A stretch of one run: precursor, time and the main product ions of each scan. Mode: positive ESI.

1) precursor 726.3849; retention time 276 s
(133.087, 8), (135.081, 6), (183.046, 6), (309.123, 8), (311.136, 6)
(342.161, 7), (343.165, 18), (344.169, 21), (388.236, 6), (398.181, 5)
(416.196, 7), (541.282, 19), (542.297, 11), (583.288, 11), (601.298, 10)
(602.309, 9), (666.374, 7), (691.376, 6), (709.380, 5), (723.397, 6)
(724.371, 6), (726.387, 100)

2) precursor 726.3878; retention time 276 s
(188.068, 7), (255.139, 7), (265.134, 7), (285.159, 7), (339.021, 7)
(341.179, 8), (343.170, 17), (344.171, 24), (398.196, 11), (407.208, 7)
(416.200, 19), (417.202, 8), (476.205, 7), (541.276, 18), (583.297, 16)
(599.304, 8), (600.281, 7), (601.308, 18), (602.310, 15), (603.311, 7)
(709.377, 9), (726.388, 100)

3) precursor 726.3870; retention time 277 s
(82.949, 10), (102.067, 10), (170.086, 11), (231.108, 10), (263.147, 10)
(278.227, 15), (295.227, 17), (325.158, 10), (343.167, 35), (344.161, 10)
(393.196, 12), (416.198, 20), (476.217, 13), (484.250, 13), (541.286, 16)
(550.090, 11), (583.316, 10), (599.279, 19), (601.310, 10), (675.269, 11)
(715.378, 10), (726.389, 100)

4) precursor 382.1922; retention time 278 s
(81.034, 11), (81.068, 14), (91.089, 14), (105.070, 15), (106.065, 8)
(107.087, 14), (121.099, 48), (128.058, 8), (149.077, 8), (155.061, 10)
(169.138, 8), (180.151, 10), (194.186, 9), (227.178, 9), (245.191, 8)
(261.139, 19), (274.189, 10), (288.205, 9), (295.089, 8), (321.165, 41)
(322.174, 17), (382.193, 100)

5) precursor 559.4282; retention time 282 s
(117.089, 100), (175.073, 8), (175.135, 68), (212.913, 8), (227.139, 7)
(233.170, 28), (234.187, 8), (260.232, 8), (291.208, 13), (350.109, 8)
(361.006, 10), (420.266, 8), (425.286, 8), (470.803, 9), (472.928, 8)
(483.351, 8), (494.178, 8), (527.303, 7), (541.397, 59), (542.395, 20)
(543.395, 13), (557.288, 46)

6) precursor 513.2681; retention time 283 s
(91.052, 10), (121.073, 11), (184.079, 10), (192.042, 12), (221.144, 15)
(245.115, 12), (305.040, 12), (319.066, 10), (335.191, 11), (343.731, 10)
(373.288, 10), (399.228, 14), (413.147, 10), (425.197, 11), (426.223, 12)
(443.215, 16), (461.227, 19), (489.205, 14), (497.355, 11), (511.218, 14)
(511.307, 12), (513.266, 100)

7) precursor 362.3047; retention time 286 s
(93.066, 9), (127.108, 7), (142.075, 7), (149.128, 8), (167.141, 15)
(177.029, 9), (187.135, 12), (225.222, 13), (229.149, 7), (245.125, 8)
(249.125, 10), (269.239, 10), (270.248, 8), (284.865, 8), (285.167, 14)
(318.658, 13), (339.107, 13), (340.126, 9), (343.227, 18), (360.159, 10)
(360.307, 10), (362.306, 100)

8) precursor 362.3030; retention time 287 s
(91.053, 12), (99.073, 8), (113.057, 7), (121.098, 6), (149.135, 7)
(161.130, 5), (223.174, 7), (248.967, 6), (270.236, 13), (271.114, 6)
(271.249, 6), (271.274, 9), (272.129, 7), (277.042, 6), (280.210, 6)
(283.217, 7), (287.127, 5), (307.150, 6), (315.238, 9), (317.749, 8)
(319.230, 6), (362.307, 100)

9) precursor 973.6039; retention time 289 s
(173.133, 32), (187.150, 25), (189.130, 19), (190.129, 12), (191.141, 26)
(219.140, 14), (253.141, 21), (377.284, 18), (379.303, 20), (387.215, 11)
(393.275, 11), (395.298, 17), (407.294, 13), (423.291, 48), (424.294, 12)
(441.297, 100), (442.308, 41), (443.301, 14), (469.295, 30), (470.295, 11)
(487.307, 69), (488.307, 18)

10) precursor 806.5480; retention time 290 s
(133.063, 9), (133.082, 11), (163.147, 20), (177.111, 18), (181.154, 27)
(182.164, 9), (221.141, 14), (225.180, 34), (226.191, 12), (243.194, 30)
(262.780, 11), (287.219, 9), (320.187, 9), (347.265, 10), (509.283, 10)
(543.266, 9), (582.854, 11), (725.356, 12), (743.784, 12), (753.459, 9)
(765.382, 10), (806.549, 100)

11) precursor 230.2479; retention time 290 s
(95.084, 6), (109.099, 6), (141.083, 6), (151.134, 5), (195.137, 5)
(212.238, 17), (213.765, 4), (219.141, 8), (230.248, 100)

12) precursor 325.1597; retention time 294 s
(81.068, 7), (98.983, 15), (99.988, 5), (121.098, 5), (133.003, 5)
(174.989, 9), (195.101, 6), (197.117, 5), (199.012, 6), (219.131, 5)
(241.137, 6), (246.154, 6), (254.122, 5), (263.156, 5), (265.144, 11)
(275.131, 9), (278.155, 5), (306.882, 5), (314.734, 8), (323.182, 39)
(323.256, 5), (325.162, 100)

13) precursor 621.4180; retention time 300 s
(212.916, 5), (243.939, 5), (245.938, 9), (247.930, 6), (267.940, 4)
(269.936, 5), (287.951, 6), (288.928, 5), (289.941, 10), (311.948, 5)
(321.150, 5), (331.955, 8), (393.968, 12), (413.975, 6), (415.976, 6)
(455.984, 7), (475.991, 8), (477.987, 10), (540.003, 31), (558.015, 8)
(619.360, 4), (621.421, 100)

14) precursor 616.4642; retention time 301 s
(103.077, 12), (117.091, 17), (131.074, 21), (175.130, 47), (227.933, 22)
(229.922, 14), (233.178, 35), (245.933, 22), (272.255, 23), (289.205, 12)
(291.214, 17), (309.950, 25), (317.146, 12), (331.954, 19), (352.946, 17)
(475.998, 24), (540.004, 18), (599.438, 39), (600.444, 14), (613.272, 22)
(613.387, 13), (616.465, 100)

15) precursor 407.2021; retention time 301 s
(123.021, 8), (124.072, 10), (131.088, 9), (142.089, 7), (143.082, 9)
(149.136, 8), (164.114, 7), (187.147, 7), (201.117, 8), (209.143, 9)
(286.999, 7), (287.159, 22), (289.176, 12), (327.174, 8), (346.267, 7)
(347.175, 17), (348.188, 8), (365.209, 81), (366.164, 8), (366.210, 43)
(383.213, 25), (407.202, 100)

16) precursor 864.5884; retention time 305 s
(89.059, 19), (131.083, 10), (133.088, 16), (177.110, 23), (195.173, 9)
(235.160, 12), (239.196, 24), (257.215, 9), (287.089, 10), (289.156, 9)
(294.014, 9), (301.229, 10), (342.951, 10), (343.135, 12), (459.151, 9)
(561.292, 13), (756.889, 20), (795.279, 10), (817.926, 11), (849.494, 13)
(861.497, 13), (864.592, 100)

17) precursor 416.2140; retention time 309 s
(99.042, 3), (107.084, 8), (119.084, 100), (120.089, 19), (129.054, 6)
(135.079, 11), (173.096, 3), (281.144, 3), (341.205, 4), (391.144, 9)
(409.152, 4), (414.158, 3), (416.213, 3)

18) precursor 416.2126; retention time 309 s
(107.083, 4), (119.084, 100), (120.088, 11), (129.052, 2), (133.061, 3)
(135.078, 19), (147.062, 2), (221.153, 5), (277.001, 2), (391.148, 3)

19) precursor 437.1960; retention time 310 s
(121.100, 5), (175.149, 6), (187.187, 5), (191.185, 5), (247.167, 7)
(285.238, 7), (325.251, 5), (371.153, 7), (387.147, 10), (392.157, 8)
(400.684, 5), (405.120, 5), (407.157, 7), (407.195, 5), (412.120, 12)
(412.204, 5), (413.161, 5), (414.128, 5), (418.308, 7), (423.173, 12)
(430.138, 9), (437.193, 100)

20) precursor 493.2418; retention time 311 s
(95.051, 6), (113.056, 6), (119.082, 9), (125.130, 6), (129.071, 6)
(134.099, 6), (149.094, 6), (230.216, 6), (361.697, 9), (367.108, 7)
(368.203, 6), (374.200, 10), (422.133, 6), (433.224, 7), (437.263, 6)
(445.156, 7), (458.946, 7), (460.275, 6), (467.158, 6), (485.319, 7)
(491.254, 11), (493.245, 100)

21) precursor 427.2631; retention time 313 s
(81.066, 3), (97.097, 4), (155.011, 4), (173.020, 5), (198.052, 5)
(211.208, 8), (216.058, 6), (226.062, 3), (254.244, 7), (285.241, 100)
(286.241, 18), (325.151, 4), (340.253, 3), (365.214, 21), (366.206, 4)
(380.148, 3), (394.290, 4), (405.170, 3), (408.196, 5), (408.245, 10)
(425.242, 10), (427.258, 13)

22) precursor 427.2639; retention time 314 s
(85.097, 7), (107.085, 7), (155.012, 9), (158.088, 4), (197.137, 4)
(199.113, 4), (203.061, 5), (211.206, 5), (231.181, 4), (254.252, 7)
(257.129, 4), (285.240, 100), (286.242, 25), (287.252, 10), (358.072, 5)
(408.251, 32), (409.197, 4), (409.313, 5), (425.194, 8), (425.239, 7)
(425.264, 10), (427.266, 17)

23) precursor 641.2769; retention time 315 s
(117.066, 7), (131.087, 7), (157.097, 7), (199.146, 23), (200.158, 6)
(257.190, 8), (282.161, 8), (313.275, 13), (331.201, 6), (339.201, 10)
(401.193, 6), (448.151, 7), (459.238, 8), (461.216, 9), (521.230, 10)
(579.273, 10), (581.257, 32), (582.256, 12), (638.290, 10), (638.338, 8)
(639.295, 55), (641.277, 100)

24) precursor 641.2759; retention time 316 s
(89.058, 5), (129.068, 5), (131.082, 9), (155.014, 7), (157.101, 8)
(162.140, 5), (199.149, 13), (200.149, 7), (259.163, 13), (280.178, 5)
(313.273, 7), (401.187, 7), (461.210, 9), (522.236, 6), (579.277, 14)
(581.259, 22), (619.280, 6), (621.272, 6), (638.287, 5), (639.183, 5)
(639.297, 56), (641.276, 100)

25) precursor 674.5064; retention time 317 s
(115.075, 8), (117.090, 34), (121.063, 10), (133.084, 9), (135.084, 8)
(149.135, 11), (175.130, 28), (233.179, 10), (235.105, 9), (267.154, 12)
(291.217, 8), (329.249, 14), (349.256, 20), (351.292, 10), (359.150, 8)
(657.472, 11), (658.492, 13), (671.289, 10), (671.365, 13), (671.406, 9)
(672.431, 9), (674.509, 100)

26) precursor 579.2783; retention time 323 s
(98.981, 9), (126.875, 6), (133.102, 6), (144.079, 7), (145.100, 13)
(155.088, 6), (163.056, 7), (198.076, 7), (199.146, 8), (275.213, 6)
(277.096, 6), (321.211, 7), (329.191, 6), (399.207, 10), (419.265, 8)
(459.239, 11), (519.229, 9), (523.288, 6), (560.383, 7), (577.263, 6)
(577.345, 7), (579.281, 100)

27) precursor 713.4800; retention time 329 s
(121.064, 35), (122.069, 5), (135.118, 9), (147.083, 7), (159.116, 5)
(173.092, 5), (175.127, 5), (187.114, 5), (189.159, 6), (199.109, 5)
(233.175, 6), (235.165, 10), (269.186, 13), (323.231, 7), (324.238, 6)
(351.228, 8), (367.226, 7), (369.242, 100), (370.242, 28), (371.161, 17)
(653.314, 5), (681.367, 5)

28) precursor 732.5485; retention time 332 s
(80.054, 12), (91.055, 10), (117.090, 20), (125.100, 10), (131.068, 22)
(133.082, 14), (175.127, 24), (181.101, 11), (190.114, 13), (204.141, 11)
(223.097, 10), (297.182, 15), (311.193, 13), (318.291, 12), (356.255, 11)
(493.312, 16), (618.694, 12), (657.356, 13), (659.369, 11), (669.328, 12)
(709.361, 13), (732.548, 100)

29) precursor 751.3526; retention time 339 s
(133.098, 10), (137.128, 8), (143.087, 11), (145.099, 15), (185.130, 13)
(188.104, 9), (300.723, 9), (301.041, 9), (369.231, 9), (401.171, 9)
(433.199, 10), (437.181, 9), (451.235, 9), (547.683, 10), (691.323, 39)
(692.325, 9), (715.393, 9), (740.144, 9), (747.434, 11), (748.402, 10)
(748.909, 9), (751.356, 100)

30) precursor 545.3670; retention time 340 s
(102.066, 7), (106.072, 7), (115.047, 6), (117.055, 9), (121.097, 8)
(131.086, 7), (133.090, 8), (137.048, 8), (144.075, 7), (165.098, 7)
(184.063, 9), (199.131, 7), (247.200, 7), (254.142, 10), (274.173, 7)
(319.183, 7), (494.226, 9), (499.353, 7), (537.271, 7), (542.406, 9)
(543.332, 7), (545.369, 100)

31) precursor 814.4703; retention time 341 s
(190.122, 4), (195.006, 6), (311.198, 4), (325.274, 12), (326.273, 5)
(365.259, 4), (427.222, 8), (445.233, 40), (446.235, 10), (466.288, 4)
(476.278, 4), (488.278, 100), (489.279, 30), (490.281, 5), (691.339, 4)
(732.564, 6), (754.336, 4), (809.501, 4), (810.350, 6), (811.370, 13)
(812.374, 10), (814.469, 4)

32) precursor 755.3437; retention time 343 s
(129.157, 10), (159.113, 16), (161.126, 12), (169.101, 14), (183.886, 12)
(274.189, 10), (395.215, 11), (453.265, 15), (515.262, 17), (516.263, 11)
(573.319, 16), (575.294, 24), (577.285, 10), (694.352, 16), (695.340, 26)
(696.339, 15), (747.095, 12), (751.362, 16), (752.349, 15), (753.365, 100)
(753.502, 15), (755.347, 79)

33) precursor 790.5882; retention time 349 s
(89.058, 25), (117.088, 33), (121.099, 13), (124.080, 16), (145.105, 19)
(166.091, 16), (174.128, 13), (175.097, 23), (175.134, 23), (182.105, 11)
(233.176, 23), (247.195, 11), (313.273, 17), (439.206, 15), (454.289, 15)
(693.480, 31), (694.480, 19), (773.559, 27), (778.897, 12), (780.001, 16)
(787.105, 12), (790.593, 100)

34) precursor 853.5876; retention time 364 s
(87.045, 3), (175.097, 2), (177.117, 3), (247.206, 4), (297.221, 2)
(385.180, 3), (386.185, 2), (408.237, 2), (413.325, 2), (511.237, 2)
(553.286, 2), (621.424, 2), (673.312, 2), (735.419, 3), (793.355, 2)
(794.353, 3), (849.562, 3), (849.637, 3), (851.522, 3), (851.597, 2)
(851.648, 2), (853.587, 100)

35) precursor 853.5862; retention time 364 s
(89.058, 5), (131.084, 2), (133.087, 2), (159.119, 3), (163.115, 3)
(175.134, 2), (177.108, 3), (185.136, 2), (225.160, 2), (247.203, 3)
(385.124, 2), (451.224, 3), (493.332, 2), (553.284, 2), (595.349, 2)
(794.379, 3), (837.520, 2), (849.528, 3), (849.640, 5), (850.644, 3)
(851.418, 2), (853.588, 100)

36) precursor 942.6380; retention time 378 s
(87.044, 7), (89.057, 13), (133.085, 31), (139.077, 3), (149.093, 4)
(165.091, 5), (175.095, 5), (177.110, 12), (199.095, 3), (221.140, 4)
(247.207, 20), (291.233, 9), (292.234, 4), (861.448, 4), (925.615, 5)
(926.619, 5), (939.421, 4), (939.474, 6), (939.518, 10), (939.588, 4)
(940.511, 6), (942.640, 100)

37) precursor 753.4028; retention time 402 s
(145.099, 5), (161.130, 4), (177.109, 8), (185.130, 3), (312.287, 3)
(453.298, 4), (513.318, 5), (514.335, 3), (573.340, 7), (631.376, 3)
(633.359, 10), (634.372, 3), (691.403, 4), (693.388, 14), (694.384, 10)
(749.402, 5), (750.409, 6), (750.493, 5), (750.530, 6), (751.426, 44)
(751.519, 18), (753.404, 100)

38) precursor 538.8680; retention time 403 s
(89.058, 100), (113.134, 9), (133.084, 55), (144.076, 18), (166.089, 13)
(177.112, 16), (188.106, 10), (210.120, 9), (221.131, 16), (227.239, 10)
(257.192, 10), (428.264, 19), (439.253, 24), (439.752, 16), (519.877, 13)
(527.879, 15), (528.878, 10), (530.362, 35), (530.867, 33), (536.334, 9)
(536.889, 10), (538.866, 41)

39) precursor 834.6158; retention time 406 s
(89.058, 17), (117.089, 5), (133.084, 19), (147.118, 3), (159.115, 3)
(177.111, 9), (185.122, 3), (199.146, 3), (201.162, 4), (213.163, 3)
(337.281, 4), (539.334, 5), (597.378, 5), (599.356, 5), (659.374, 4)
(660.382, 3), (777.428, 4), (779.427, 12), (817.577, 5), (831.490, 4)
(832.499, 3), (834.615, 100)

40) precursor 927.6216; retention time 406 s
(89.058, 5), (133.083, 3), (147.119, 2), (177.112, 2), (178.114, 3)
(565.351, 3), (625.370, 3), (626.372, 3), (685.395, 6), (686.394, 2)
(745.416, 3), (805.436, 4), (806.448, 3), (864.472, 2), (865.458, 8)
(866.448, 3), (923.495, 10), (923.672, 11), (924.499, 9), (924.666, 6)
(925.479, 48), (927.624, 100)

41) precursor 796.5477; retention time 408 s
(133.084, 2), (177.107, 2), (247.211, 1), (792.520, 1), (792.591, 5)
(793.443, 3), (793.495, 3), (793.605, 3), (794.488, 2), (794.536, 3)
(796.550, 100)

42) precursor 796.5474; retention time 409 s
(89.059, 1), (792.488, 1), (792.589, 3), (793.441, 1), (793.501, 2)
(794.515, 2), (794.560, 2), (796.549, 100)

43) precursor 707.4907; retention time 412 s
(89.059, 1), (133.085, 2), (184.072, 2), (195.118, 1), (649.387, 1)
(687.503, 1), (703.541, 2), (704.536, 2), (705.487, 1), (707.493, 100)

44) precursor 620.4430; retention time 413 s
(212.915, 2), (229.919, 2), (243.942, 3), (245.935, 3), (247.932, 3)
(269.935, 3), (287.945, 3), (289.944, 2), (290.923, 3), (331.952, 5)
(351.959, 3), (393.969, 6), (411.979, 2), (413.976, 6), (455.987, 4)
(475.991, 5), (477.988, 6), (540.007, 11), (558.012, 5), (617.388, 3)
(618.439, 3), (620.442, 100)

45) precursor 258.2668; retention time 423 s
(85.105, 24), (99.080, 24), (105.068, 17), (185.872, 14), (222.083, 21)
(230.244, 13), (240.209, 20), (240.258, 15), (241.196, 19), (256.167, 13)
(256.265, 100)

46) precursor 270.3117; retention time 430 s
(95.071, 4), (115.076, 5), (119.049, 4), (121.101, 5), (167.106, 6)
(171.086, 8), (188.092, 7), (246.900, 4), (270.313, 100)

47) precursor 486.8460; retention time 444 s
(85.098, 16), (86.103, 17), (89.059, 100), (105.045, 18), (119.007, 16)
(133.087, 19), (166.092, 17), (177.112, 23), (178.113, 16), (188.104, 30)
(190.933, 16), (232.131, 33), (283.176, 16), (293.722, 17), (343.320, 30)
(373.219, 45), (377.216, 32), (430.479, 20), (478.331, 44), (479.330, 21)
(484.343, 26), (485.342, 45)

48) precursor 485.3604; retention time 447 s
(98.104, 4), (99.040, 4), (120.081, 4), (131.065, 6), (139.146, 5)
(153.038, 4), (165.042, 4), (177.105, 7), (191.180, 4), (202.109, 4)
(291.263, 3), (301.215, 4), (315.720, 5), (338.338, 4), (465.336, 4)
(466.395, 3), (469.348, 3), (476.354, 4), (478.326, 6), (483.335, 5)
(483.379, 9), (485.360, 100)

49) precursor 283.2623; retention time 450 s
(81.068, 8), (83.093, 8), (97.098, 5), (111.116, 7), (161.129, 6)
(167.138, 6), (175.149, 5), (179.133, 6), (181.157, 5), (196.103, 5)
(248.242, 4), (264.038, 6), (267.139, 6), (271.850, 7), (283.264, 100)

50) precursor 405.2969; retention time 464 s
(85.097, 6), (123.036, 6), (163.073, 6), (175.073, 5), (176.158, 6)
(201.158, 9), (215.079, 10), (215.179, 5), (221.191, 5), (233.142, 5)
(255.230, 6), (265.089, 6), (267.067, 10), (270.224, 6), (327.147, 6)
(347.165, 8), (360.328, 6), (365.171, 6), (386.351, 5), (387.358, 6)
(403.352, 7), (405.295, 100)

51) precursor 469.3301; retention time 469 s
(81.069, 4), (83.083, 3), (103.848, 4), (133.082, 3), (139.074, 3)
(155.005, 3), (163.127, 3), (168.106, 3), (187.035, 58), (188.040, 11)
(188.067, 9), (205.045, 6), (205.095, 4), (207.168, 3), (289.291, 6)
(346.284, 5), (466.327, 4), (466.364, 6), (466.538, 11), (467.337, 5)
(467.543, 9), (469.333, 100)

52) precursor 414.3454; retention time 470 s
(81.070, 11), (98.098, 7), (133.061, 7), (147.117, 6), (151.075, 100)
(155.008, 7), (159.117, 12), (191.110, 14), (192.106, 7), (205.122, 6)
(211.225, 6), (212.154, 6), (255.213, 12), (259.207, 7), (271.150, 6)
(273.216, 8), (292.198, 7), (330.968, 7), (355.338, 6), (395.314, 9)
(412.314, 21), (414.344, 25)

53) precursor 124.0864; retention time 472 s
(123.090, 12), (123.115, 4), (124.033, 3), (124.085, 100), (124.123, 6)

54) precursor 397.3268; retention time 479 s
(83.083, 4), (95.086, 5), (98.986, 5), (123.114, 5), (129.070, 5)
(145.097, 5), (195.107, 3), (201.088, 5), (201.158, 4), (203.174, 4)
(230.159, 7), (242.278, 3), (249.158, 4), (270.229, 3), (297.246, 4)
(322.118, 4), (327.292, 3), (331.263, 4), (350.342, 3), (363.153, 5)
(395.365, 7), (397.328, 100)

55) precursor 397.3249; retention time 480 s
(86.097, 9), (132.101, 6), (133.084, 6), (135.116, 6), (141.071, 9)
(170.057, 7), (185.128, 6), (187.149, 12), (197.127, 5), (252.188, 6)
(276.152, 7), (311.228, 7), (340.219, 6), (354.340, 8), (379.351, 9)
(380.301, 5), (395.315, 16), (395.376, 8), (397.328, 100)

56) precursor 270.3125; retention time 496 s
(100.117, 4), (127.146, 4), (150.129, 3), (185.144, 3), (252.067, 5)
(252.270, 3), (254.269, 3), (270.315, 100)

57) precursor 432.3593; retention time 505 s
(85.097, 9), (98.984, 34), (109.102, 20), (110.104, 16), (122.071, 7)
(135.080, 11), (151.075, 7), (152.079, 16), (163.110, 7), (164.083, 20)
(167.072, 8), (173.095, 6), (189.092, 16), (191.104, 100), (192.098, 6)
(192.113, 7), (228.999, 6), (265.072, 7), (412.381, 7), (414.355, 8)
(430.368, 9), (432.358, 92)

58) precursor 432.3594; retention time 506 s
(98.957, 5), (98.981, 31), (109.098, 12), (116.995, 4), (121.064, 6)
(123.080, 4), (133.060, 4), (135.077, 6), (151.075, 25), (164.083, 26)
(165.089, 8), (169.094, 4), (189.091, 17), (190.101, 6), (191.106, 100)
(192.109, 14), (193.109, 5), (210.993, 6), (214.988, 6), (412.384, 4)
(430.390, 5), (432.358, 70)

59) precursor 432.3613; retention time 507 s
(98.983, 94), (109.101, 10), (135.078, 14), (151.071, 11), (152.080, 11)
(164.081, 42), (165.091, 8), (165.170, 7), (189.090, 10), (191.103, 100)
(192.106, 13), (197.013, 8), (297.142, 7), (325.310, 14), (352.222, 9)
(393.455, 7), (395.352, 7), (414.347, 17), (415.352, 7), (429.285, 6)
(430.376, 9), (432.360, 84)

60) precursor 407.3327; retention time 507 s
(91.081, 7), (98.983, 100), (111.041, 5), (117.069, 4), (125.130, 6)
(133.098, 4), (137.128, 4), (150.064, 8), (151.074, 22), (175.074, 5)
(177.094, 9), (201.101, 4), (201.164, 6), (261.195, 5), (269.227, 6)
(273.171, 4), (301.176, 4), (327.234, 4), (357.352, 4), (405.160, 5)
(405.228, 4), (405.323, 12)

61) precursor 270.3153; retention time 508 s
(85.103, 20), (169.156, 7), (214.032, 9), (270.318, 100)

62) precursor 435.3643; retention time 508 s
(98.984, 100), (99.113, 3), (116.993, 10), (145.105, 4), (149.089, 5)
(164.983, 6), (169.191, 3), (179.001, 9), (195.000, 6), (197.012, 14)
(198.133, 3), (213.003, 5), (229.000, 3), (231.018, 3), (251.054, 4)
(267.180, 5), (286.191, 4), (432.369, 5), (433.301, 16), (433.347, 4)
(433.363, 6), (433.415, 4)

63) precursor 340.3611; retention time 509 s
(83.061, 7), (110.103, 8), (111.079, 7), (114.088, 8), (115.093, 10)
(121.102, 15), (122.103, 7), (133.098, 9), (141.072, 11), (170.159, 8)
(190.090, 7), (191.175, 9), (221.146, 7), (241.233, 7), (247.238, 10)
(264.128, 8), (269.295, 7), (284.309, 8), (324.325, 13), (336.695, 7)
(338.337, 62), (340.356, 100)

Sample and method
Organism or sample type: Homo sapiens
Instrument: maXis
Study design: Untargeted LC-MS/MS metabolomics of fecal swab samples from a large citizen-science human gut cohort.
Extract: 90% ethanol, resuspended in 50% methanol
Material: feces
Project: AmericanGut3K dataset
Accession: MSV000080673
